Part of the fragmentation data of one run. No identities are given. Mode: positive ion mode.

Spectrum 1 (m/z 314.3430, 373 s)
m/z 57.045 intensidad 285, m/z 118.923 intensidad 599, m/z 140.915 intensidad 297, m/z 142.939 intensidad 273, m/z 156.095 intensidad 297, m/z 158.110 intensidad 267, m/z 159.117 intensidad 331, m/z 178.044 intensidad 279, m/z 184.205 intensidad 401, m/z 186.904 intensidad 273, m/z 202.214 intensidad 471, m/z 210.968 intensidad 279, m/z 240.270 intensidad 1000, m/z 241.270 intensidad 453, m/z 258.277 intensidad 843, m/z 259.280 intensidad 291, m/z 276.899 intensidad 430, m/z 294.923 intensidad 314, m/z 295.922 intensidad 262, m/z 296.911 intensidad 326, m/z 306.930 intensidad 262, m/z 314.339 intensidad 582

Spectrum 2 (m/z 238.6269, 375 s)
m/z 118.920 intensidad 936, m/z 123.116 intensidad 473, m/z 134.942 intensidad 462, m/z 136.932 intensidad 365, m/z 151.077 intensidad 430, m/z 154.942 intensidad 1000, m/z 155.011 intensidad 452, m/z 157.089 intensidad 355, m/z 162.968 intensidad 527, m/z 163.144 intensidad 807, m/z 169.925 intensidad 355, m/z 179.984 intensidad 452, m/z 180.956 intensidad 495, m/z 187.026 intensidad 484, m/z 188.957 intensidad 516, m/z 190.964 intensidad 484, m/z 192.078 intensidad 570, m/z 198.084 intensidad 570, m/z 200.924 intensidad 462, m/z 203.096 intensidad 473, m/z 231.932 intensidad 656, m/z 233.933 intensidad 602

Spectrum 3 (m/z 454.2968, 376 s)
m/z 121.099 intensidad 505, m/z 150.042 intensidad 648, m/z 178.041 intensidad 517, m/z 228.953 intensidad 583, m/z 229.037 intensidad 747, m/z 257.244 intensidad 539, m/z 266.277 intensidad 769, m/z 281.186 intensidad 561, m/z 283.977 intensidad 494, m/z 308.902 intensidad 494, m/z 310.838 intensidad 483, m/z 312.127 intensidad 593, m/z 313.273 intensidad 1000, m/z 314.274 intensidad 978, m/z 321.297 intensidad 648, m/z 333.835 intensidad 483, m/z 348.875 intensidad 517, m/z 351.137 intensidad 494, m/z 413.261 intensidad 483, m/z 415.192 intensidad 549, m/z 431.248 intensidad 494, m/z 452.244 intensidad 549

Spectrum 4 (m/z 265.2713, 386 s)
m/z 102.922 intensidad 294, m/z 114.088 intensidad 310, m/z 116.843 intensidad 341, m/z 128.082 intensidad 357, m/z 132.099 intensidad 484, m/z 133.105 intensidad 357, m/z 136.931 intensidad 1000, m/z 154.948 intensidad 389, m/z 159.122 intensidad 365, m/z 162.948 intensidad 373, m/z 172.950 intensidad 341, m/z 173.128 intensidad 302, m/z 174.989 intensidad 357, m/z 178.126 intensidad 341, m/z 178.878 intensidad 341, m/z 180.951 intensidad 310, m/z 183.041 intensidad 333, m/z 192.956 intensidad 357, m/z 199.104 intensidad 365, m/z 207.178 intensidad 373, m/z 245.944 intensidad 468, m/z 256.260 intensidad 722

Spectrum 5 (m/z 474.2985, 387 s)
m/z 104.110 intensidad 439, m/z 146.000 intensidad 190, m/z 172.172 intensidad 161, m/z 173.129 intensidad 154, m/z 176.990 intensidad 764, m/z 184.073 intensidad 190, m/z 196.002 intensidad 157, m/z 230.931 intensidad 184, m/z 236.147 intensidad 544, m/z 237.019 intensidad 177, m/z 237.149 intensidad 171, m/z 281.309 intensidad 164, m/z 283.689 intensidad 174, m/z 293.280 intensidad 164, m/z 310.712 intensidad 167, m/z 311.972 intensidad 161, m/z 338.675 intensidad 216, m/z 348.875 intensidad 197, m/z 351.286 intensidad 200, m/z 362.002 intensidad 167, m/z 431.253 intensidad 1000, m/z 432.257 intensidad 279

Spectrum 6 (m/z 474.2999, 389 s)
m/z 110.050 intensidad 135, m/z 120.965 intensidad 138, m/z 131.085 intensidad 133, m/z 145.998 intensidad 268, m/z 146.943 intensidad 142, m/z 176.991 intensidad 837, m/z 189.151 intensidad 122, m/z 203.076 intensidad 140, m/z 225.051 intensidad 128, m/z 236.146 intensidad 610, m/z 237.150 intensidad 200, m/z 253.782 intensidad 124, m/z 306.307 intensidad 117, m/z 359.241 intensidad 156, m/z 381.870 intensidad 117, m/z 413.255 intensidad 213, m/z 421.808 intensidad 124, m/z 431.254 intensidad 1000, m/z 431.317 intensidad 346, m/z 432.252 intensidad 259, m/z 432.285 intensidad 197, m/z 433.267 intensidad 236

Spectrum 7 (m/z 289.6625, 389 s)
m/z 131.002 intensidad 328, m/z 136.928 intensidad 279, m/z 150.052 intensidad 301, m/z 154.939 intensidad 257, m/z 164.039 intensidad 312, m/z 167.041 intensidad 262, m/z 168.029 intensidad 290, m/z 172.949 intensidad 257, m/z 184.072 intensidad 1000, m/z 201.080 intensidad 240, m/z 210.966 intensidad 273, m/z 216.976 intensidad 251, m/z 233.073 intensidad 273, m/z 242.151 intensidad 350, m/z 251.929 intensidad 246, m/z 252.954 intensidad 333, m/z 256.000 intensidad 361, m/z 257.149 intensidad 257, m/z 261.163 intensidad 295, m/z 269.784 intensidad 273, m/z 270.966 intensidad 240, m/z 286.281 intensidad 240

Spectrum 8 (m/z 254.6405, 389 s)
m/z 93.065 intensidad 349, m/z 135.047 intensidad 310, m/z 136.936 intensidad 326, m/z 138.927 intensidad 388, m/z 145.965 intensidad 388, m/z 154.943 intensidad 690, m/z 156.964 intensidad 341, m/z 172.953 intensidad 318, m/z 183.065 intensidad 380, m/z 184.076 intensidad 357, m/z 187.982 intensidad 380, m/z 189.127 intensidad 310, m/z 191.880 intensidad 302, m/z 195.173 intensidad 349, m/z 198.932 intensidad 372, m/z 206.029 intensidad 333, m/z 215.996 intensidad 310, m/z 216.929 intensidad 341, m/z 218.934 intensidad 380, m/z 234.948 intensidad 1000, m/z 236.951 intensidad 426, m/z 252.956 intensidad 333

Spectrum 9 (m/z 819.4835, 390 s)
m/z 104.106 intensidad 95, m/z 123.039 intensidad 100, m/z 123.930 intensidad 115, m/z 133.080 intensidad 104, m/z 147.085 intensidad 126, m/z 182.939 intensidad 124, m/z 184.073 intensidad 805, m/z 237.126 intensidad 106, m/z 256.269 intensidad 102, m/z 417.900 intensidad 93, m/z 421.232 intensidad 1000, m/z 422.236 intensidad 267, m/z 422.359 intensidad 332, m/z 423.361 intensidad 167, m/z 424.375 intensidad 744, m/z 425.384 intensidad 208, m/z 452.324 intensidad 93, m/z 497.276 intensidad 108, m/z 533.548 intensidad 102, m/z 659.888 intensidad 111, m/z 815.605 intensidad 111, m/z 816.517 intensidad 95

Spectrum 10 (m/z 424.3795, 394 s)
m/z 121.066 intensidad 222, m/z 140.034 intensidad 189, m/z 221.094 intensidad 217, m/z 225.233 intensidad 307, m/z 235.057 intensidad 189, m/z 258.036 intensidad 245, m/z 265.190 intensidad 189, m/z 271.174 intensidad 193, m/z 279.065 intensidad 198, m/z 279.198 intensidad 203, m/z 293.020 intensidad 189, m/z 295.162 intensidad 208, m/z 299.012 intensidad 255, m/z 323.078 intensidad 231, m/z 348.321 intensidad 193, m/z 368.185 intensidad 250, m/z 368.223 intensidad 368, m/z 376.309 intensidad 241, m/z 394.926 intensidad 203, m/z 404.305 intensidad 226, m/z 419.181 intensidad 193, m/z 424.375 intensidad 1000

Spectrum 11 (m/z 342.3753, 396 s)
m/z 92.040 intensidad 208, m/z 112.992 intensidad 208, m/z 128.067 intensidad 232, m/z 133.007 intensidad 194, m/z 136.930 intensidad 336, m/z 154.054 intensidad 199, m/z 157.176 intensidad 228, m/z 174.186 intensidad 398, m/z 192.958 intensidad 218, m/z 211.966 intensidad 213, m/z 212.232 intensidad 237, m/z 230.252 intensidad 351, m/z 236.991 intensidad 213, m/z 240.229 intensidad 384, m/z 240.985 intensidad 232, m/z 264.258 intensidad 251, m/z 286.306 intensidad 469, m/z 298.985 intensidad 218, m/z 312.322 intensidad 228, m/z 324.352 intensidad 341, m/z 327.890 intensidad 218, m/z 342.372 intensidad 1000

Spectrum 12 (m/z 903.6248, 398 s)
m/z 244.216 intensidad 100, m/z 254.873 intensidad 119, m/z 283.023 intensidad 124, m/z 298.335 intensidad 115, m/z 300.204 intensidad 119, m/z 365.754 intensidad 103, m/z 394.334 intensidad 157, m/z 432.330 intensidad 91, m/z 434.301 intensidad 117, m/z 437.249 intensidad 129, m/z 452.312 intensidad 1000, m/z 453.315 intensidad 286, m/z 454.317 intensidad 131, m/z 455.319 intensidad 196, m/z 476.366 intensidad 93, m/z 496.275 intensidad 100, m/z 511.318 intensidad 93, m/z 569.296 intensidad 95, m/z 628.810 intensidad 91, m/z 652.282 intensidad 95, m/z 751.898 intensidad 95, m/z 826.145 intensidad 98

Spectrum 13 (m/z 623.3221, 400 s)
m/z 104.108 intensidad 333, m/z 109.107 intensidad 281, m/z 155.022 intensidad 250, m/z 176.950 intensidad 255, m/z 177.003 intensidad 292, m/z 177.106 intensidad 297, m/z 265.011 intensidad 458, m/z 302.137 intensidad 255, m/z 319.173 intensidad 328, m/z 341.305 intensidad 1000, m/z 342.307 intensidad 349, m/z 349.172 intensidad 271, m/z 349.262 intensidad 260, m/z 380.347 intensidad 271, m/z 425.198 intensidad 307, m/z 443.250 intensidad 401, m/z 473.277 intensidad 297, m/z 494.292 intensidad 281, m/z 530.773 intensidad 312, m/z 555.262 intensidad 276, m/z 620.442 intensidad 302, m/z 623.318 intensidad 495

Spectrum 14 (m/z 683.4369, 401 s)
m/z 104.110 intensidad 284, m/z 258.110 intensidad 257, m/z 301.140 intensidad 212, m/z 311.270 intensidad 198, m/z 319.095 intensidad 189, m/z 322.154 intensidad 230, m/z 331.344 intensidad 221, m/z 388.801 intensidad 194, m/z 392.934 intensidad 194, m/z 396.229 intensidad 198, m/z 400.086 intensidad 203, m/z 415.302 intensidad 221, m/z 480.243 intensidad 189, m/z 496.244 intensidad 212, m/z 506.245 intensidad 194, m/z 515.407 intensidad 212, m/z 555.332 intensidad 198, m/z 559.163 intensidad 239, m/z 601.205 intensidad 207, m/z 621.317 intensidad 198, m/z 640.297 intensidad 203, m/z 683.436 intensidad 1000

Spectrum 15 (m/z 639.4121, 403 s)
m/z 109.100 intensidad 230, m/z 148.058 intensidad 281, m/z 169.155 intensidad 326, m/z 181.026 intensidad 255, m/z 226.955 intensidad 265, m/z 232.069 intensidad 271, m/z 258.109 intensidad 296, m/z 259.107 intensidad 271, m/z 358.220 intensidad 255, m/z 365.211 intensidad 275, m/z 382.737 intensidad 271, m/z 443.849 intensidad 245, m/z 477.217 intensidad 224, m/z 477.261 intensidad 260, m/z 538.687 intensidad 240, m/z 546.387 intensidad 255, m/z 549.244 intensidad 240, m/z 602.429 intensidad 245, m/z 606.245 intensidad 245, m/z 637.391 intensidad 255, m/z 637.423 intensidad 306, m/z 639.407 intensidad 1000

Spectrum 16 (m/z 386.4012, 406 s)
m/z 113.062 intensidad 213, m/z 135.051 intensidad 209, m/z 136.061 intensidad 193, m/z 136.940 intensidad 184, m/z 159.086 intensidad 299, m/z 174.135 intensidad 180, m/z 184.070 intensidad 180, m/z 193.971 intensidad 193, m/z 211.089 intensidad 221, m/z 212.239 intensidad 369, m/z 216.127 intensidad 176, m/z 268.169 intensidad 242, m/z 285.272 intensidad 234, m/z 293.173 intensidad 168, m/z 308.290 intensidad 193, m/z 315.166 intensidad 168, m/z 324.363 intensidad 517, m/z 325.299 intensidad 205, m/z 325.363 intensidad 193, m/z 331.382 intensidad 180, m/z 342.180 intensidad 229, m/z 386.398 intensidad 1000

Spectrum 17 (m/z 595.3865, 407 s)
m/z 133.064 intensidad 83, m/z 170.080 intensidad 85, m/z 184.081 intensidad 71, m/z 228.092 intensidad 90, m/z 242.980 intensidad 96, m/z 259.181 intensidad 73, m/z 284.000 intensidad 80, m/z 312.854 intensidad 115, m/z 341.176 intensidad 89, m/z 430.310 intensidad 90, m/z 441.242 intensidad 73, m/z 458.261 intensidad 74, m/z 465.052 intensidad 121, m/z 477.573 intensidad 76, m/z 481.808 intensidad 96, m/z 485.153 intensidad 90, m/z 505.282 intensidad 105, m/z 505.314 intensidad 89, m/z 515.247 intensidad 82, m/z 538.253 intensidad 76, m/z 576.470 intensidad 94, m/z 595.381 intensidad 1000

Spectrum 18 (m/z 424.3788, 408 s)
m/z 114.037 intensidad 83, m/z 130.062 intensidad 78, m/z 136.930 intensidad 159, m/z 142.186 intensidad 78, m/z 146.073 intensidad 84, m/z 163.115 intensidad 100, m/z 171.181 intensidad 105, m/z 173.099 intensidad 74, m/z 184.072 intensidad 74, m/z 210.982 intensidad 84, m/z 228.982 intensidad 90, m/z 254.993 intensidad 79, m/z 270.192 intensidad 84, m/z 302.890 intensidad 83, m/z 336.365 intensidad 76, m/z 339.255 intensidad 79, m/z 341.193 intensidad 86, m/z 346.219 intensidad 81, m/z 357.151 intensidad 74, m/z 359.697 intensidad 76, m/z 361.842 intensidad 78, m/z 424.375 intensidad 1000

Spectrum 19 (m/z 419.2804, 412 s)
m/z 142.027 intensidad 136, m/z 146.107 intensidad 155, m/z 146.995 intensidad 139, m/z 150.113 intensidad 168, m/z 151.067 intensidad 146, m/z 162.943 intensidad 165, m/z 172.013 intensidad 142, m/z 210.068 intensidad 149, m/z 229.055 intensidad 180, m/z 247.851 intensidad 177, m/z 263.167 intensidad 136, m/z 284.291 intensidad 380, m/z 290.181 intensidad 171, m/z 290.842 intensidad 190, m/z 293.137 intensidad 199, m/z 315.053 intensidad 133, m/z 338.308 intensidad 142, m/z 353.223 intensidad 149, m/z 377.157 intensidad 196, m/z 399.151 intensidad 180, m/z 417.261 intensidad 142, m/z 419.275 intensidad 1000

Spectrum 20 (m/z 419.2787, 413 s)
m/z 83.005 intensidad 260, m/z 120.963 intensidad 283, m/z 131.956 intensidad 295, m/z 136.939 intensidad 312, m/z 152.037 intensidad 254, m/z 184.072 intensidad 405, m/z 196.969 intensidad 324, m/z 223.996 intensidad 318, m/z 263.176 intensidad 295, m/z 263.270 intensidad 266, m/z 284.294 intensidad 515, m/z 284.323 intensidad 491, m/z 294.179 intensidad 254, m/z 300.352 intensidad 295, m/z 304.978 intensidad 254, m/z 340.907 intensidad 254, m/z 341.227 intensidad 260, m/z 361.213 intensidad 283, m/z 369.274 intensidad 277, m/z 385.282 intensidad 324, m/z 406.043 intensidad 335, m/z 419.276 intensidad 1000

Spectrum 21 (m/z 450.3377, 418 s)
m/z 111.024 intensidad 375, m/z 120.019 intensidad 395, m/z 137.007 intensidad 368, m/z 164.048 intensidad 540, m/z 182.058 intensidad 875, m/z 183.063 intensidad 329, m/z 214.994 intensidad 349, m/z 240.226 intensidad 599, m/z 255.763 intensidad 368, m/z 280.297 intensidad 533, m/z 289.166 intensidad 329, m/z 343.195 intensidad 329, m/z 358.288 intensidad 368, m/z 362.934 intensidad 342, m/z 376.294 intensidad 744, m/z 402.049 intensidad 322, m/z 405.238 intensidad 355, m/z 406.252 intensidad 329, m/z 429.325 intensidad 368, m/z 432.322 intensidad 1000, m/z 433.329 intensidad 790, m/z 434.326 intensidad 546

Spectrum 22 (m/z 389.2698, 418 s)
m/z 68.043 intensidad 553, m/z 95.083 intensidad 479, m/z 105.072 intensidad 1000, m/z 110.991 intensidad 479, m/z 130.121 intensidad 500, m/z 136.930 intensidad 617, m/z 154.942 intensidad 936, m/z 163.012 intensidad 468, m/z 174.952 intensidad 489, m/z 177.052 intensidad 564, m/z 188.089 intensidad 479, m/z 204.123 intensidad 511, m/z 214.953 intensidad 532, m/z 217.064 intensidad 511, m/z 225.042 intensidad 458, m/z 244.891 intensidad 479, m/z 297.079 intensidad 468, m/z 335.195 intensidad 532, m/z 338.945 intensidad 511, m/z 341.169 intensidad 511, m/z 345.240 intensidad 489, m/z 350.277 intensidad 489

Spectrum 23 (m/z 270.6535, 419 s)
m/z 59.053 intensidad 418, m/z 85.919 intensidad 327, m/z 89.862 intensidad 373, m/z 100.077 intensidad 582, m/z 118.933 intensidad 354, m/z 136.930 intensidad 1000, m/z 172.954 intensidad 418, m/z 174.947 intensidad 345, m/z 180.948 intensidad 382, m/z 188.960 intensidad 336, m/z 193.094 intensidad 345, m/z 196.074 intensidad 500, m/z 198.942 intensidad 336, m/z 201.082 intensidad 418, m/z 210.960 intensidad 364, m/z 214.918 intensidad 354, m/z 226.958 intensidad 354, m/z 227.954 intensidad 318, m/z 228.976 intensidad 391, m/z 253.073 intensidad 373, m/z 255.013 intensidad 400, m/z 269.137 intensidad 318

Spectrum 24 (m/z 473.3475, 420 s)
m/z 116.079 intensidad 132, m/z 136.928 intensidad 105, m/z 155.009 intensidad 127, m/z 162.943 intensidad 151, m/z 178.995 intensidad 127, m/z 184.069 intensidad 265, m/z 210.079 intensidad 122, m/z 255.992 intensidad 119, m/z 261.180 intensidad 170, m/z 277.009 intensidad 111, m/z 307.289 intensidad 103, m/z 355.268 intensidad 151, m/z 371.329 intensidad 116, m/z 372.104 intensidad 100, m/z 384.030 intensidad 157, m/z 402.321 intensidad 116, m/z 403.199 intensidad 127, m/z 418.815 intensidad 124, m/z 425.296 intensidad 111, m/z 426.211 intensidad 103, m/z 430.443 intensidad 105, m/z 473.344 intensidad 1000

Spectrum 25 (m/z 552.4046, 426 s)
m/z 104.107 intensidad 281, m/z 105.107 intensidad 253, m/z 120.092 intensidad 270, m/z 184.074 intensidad 1000, m/z 185.073 intensidad 478, m/z 215.125 intensidad 303, m/z 255.118 intensidad 287, m/z 256.267 intensidad 910, m/z 257.249 intensidad 393, m/z 259.203 intensidad 253, m/z 270.068 intensidad 259, m/z 285.004 intensidad 303, m/z 296.261 intensidad 247, m/z 340.280 intensidad 264, m/z 391.322 intensidad 287, m/z 397.805 intensidad 303, m/z 433.477 intensidad 287, m/z 475.195 intensidad 264, m/z 509.090 intensidad 371, m/z 510.099 intensidad 421, m/z 511.082 intensidad 259, m/z 534.382 intensidad 348

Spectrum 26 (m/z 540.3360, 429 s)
m/z 95.013 intensidad 224, m/z 104.107 intensidad 604, m/z 106.107 intensidad 236, m/z 155.009 intensidad 287, m/z 173.025 intensidad 262, m/z 184.077 intensidad 203, m/z 268.104 intensidad 249, m/z 270.246 intensidad 215, m/z 305.159 intensidad 219, m/z 350.857 intensidad 236, m/z 355.319 intensidad 1000, m/z 356.321 intensidad 291, m/z 357.322 intensidad 338, m/z 368.312 intensidad 321, m/z 377.993 intensidad 257, m/z 395.484 intensidad 224, m/z 421.391 intensidad 262, m/z 451.504 intensidad 215, m/z 455.821 intensidad 228, m/z 485.289 intensidad 329, m/z 526.227 intensidad 346, m/z 537.432 intensidad 262

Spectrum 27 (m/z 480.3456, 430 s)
m/z 95.087 intensidad 558, m/z 98.983 intensidad 710, m/z 104.102 intensidad 558, m/z 115.037 intensidad 570, m/z 151.072 intensidad 605, m/z 155.011 intensidad 698, m/z 158.060 intensidad 663, m/z 185.065 intensidad 523, m/z 202.062 intensidad 523, m/z 203.972 intensidad 628, m/z 281.105 intensidad 582, m/z 308.327 intensidad 954, m/z 309.329 intensidad 698, m/z 325.730 intensidad 558, m/z 326.335 intensidad 1000, m/z 338.210 intensidad 651, m/z 347.192 intensidad 907, m/z 352.054 intensidad 558, m/z 391.204 intensidad 605, m/z 409.779 intensidad 663, m/z 422.290 intensidad 570, m/z 478.313 intensidad 605

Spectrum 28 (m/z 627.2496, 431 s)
m/z 133.082 intensidad 204, m/z 184.070 intensidad 342, m/z 223.231 intensidad 204, m/z 230.269 intensidad 225, m/z 263.122 intensidad 221, m/z 286.281 intensidad 208, m/z 291.912 intensidad 196, m/z 317.150 intensidad 213, m/z 358.190 intensidad 217, m/z 375.360 intensidad 217, m/z 406.717 intensidad 221, m/z 430.814 intensidad 208, m/z 496.097 intensidad 225, m/z 524.242 intensidad 238, m/z 540.240 intensidad 663, m/z 541.234 intensidad 275, m/z 567.218 intensidad 279, m/z 568.226 intensidad 296, m/z 569.244 intensidad 213, m/z 609.229 intensidad 471, m/z 623.490 intensidad 229, m/z 627.245 intensidad 1000

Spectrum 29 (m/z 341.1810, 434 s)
m/z 97.968 intensidad 486, m/z 111.889 intensidad 458, m/z 113.058 intensidad 430, m/z 135.008 intensidad 533, m/z 161.095 intensidad 439, m/z 161.133 intensidad 439, m/z 169.057 intensidad 374, m/z 173.092 intensidad 411, m/z 184.044 intensidad 523, m/z 185.027 intensidad 402, m/z 193.059 intensidad 383, m/z 201.043 intensidad 411, m/z 201.125 intensidad 421, m/z 203.059 intensidad 467, m/z 211.107 intensidad 374, m/z 239.053 intensidad 374, m/z 241.076 intensidad 467, m/z 250.910 intensidad 570, m/z 272.916 intensidad 421, m/z 285.172 intensidad 458, m/z 288.879 intensidad 439, m/z 341.180 intensidad 1000

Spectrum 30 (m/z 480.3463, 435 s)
m/z 90.045 intensidad 393, m/z 147.124 intensidad 438, m/z 149.130 intensidad 527, m/z 162.951 intensidad 455, m/z 174.143 intensidad 500, m/z 182.152 intensidad 438, m/z 223.024 intensidad 536, m/z 223.960 intensidad 428, m/z 308.335 intensidad 1000, m/z 309.335 intensidad 384, m/z 311.179 intensidad 339, m/z 316.050 intensidad 366, m/z 326.341 intensidad 384, m/z 330.743 intensidad 339, m/z 337.286 intensidad 420, m/z 341.297 intensidad 348, m/z 348.203 intensidad 366, m/z 390.410 intensidad 411, m/z 409.723 intensidad 464, m/z 437.266 intensidad 357, m/z 437.329 intensidad 384, m/z 464.337 intensidad 464

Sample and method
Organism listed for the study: Bryozoan and Tunicates
MS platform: maXis
Study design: Extracts of bryozoan and tunicate invertebrates from a reef were profiled by UPLC-MS/MS for molecular networking.
Preparation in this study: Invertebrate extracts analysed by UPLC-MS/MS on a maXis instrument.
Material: invertebrate extract (bryozoan or tunicate)
Method: UPLC-MS/MS, maXis
Title: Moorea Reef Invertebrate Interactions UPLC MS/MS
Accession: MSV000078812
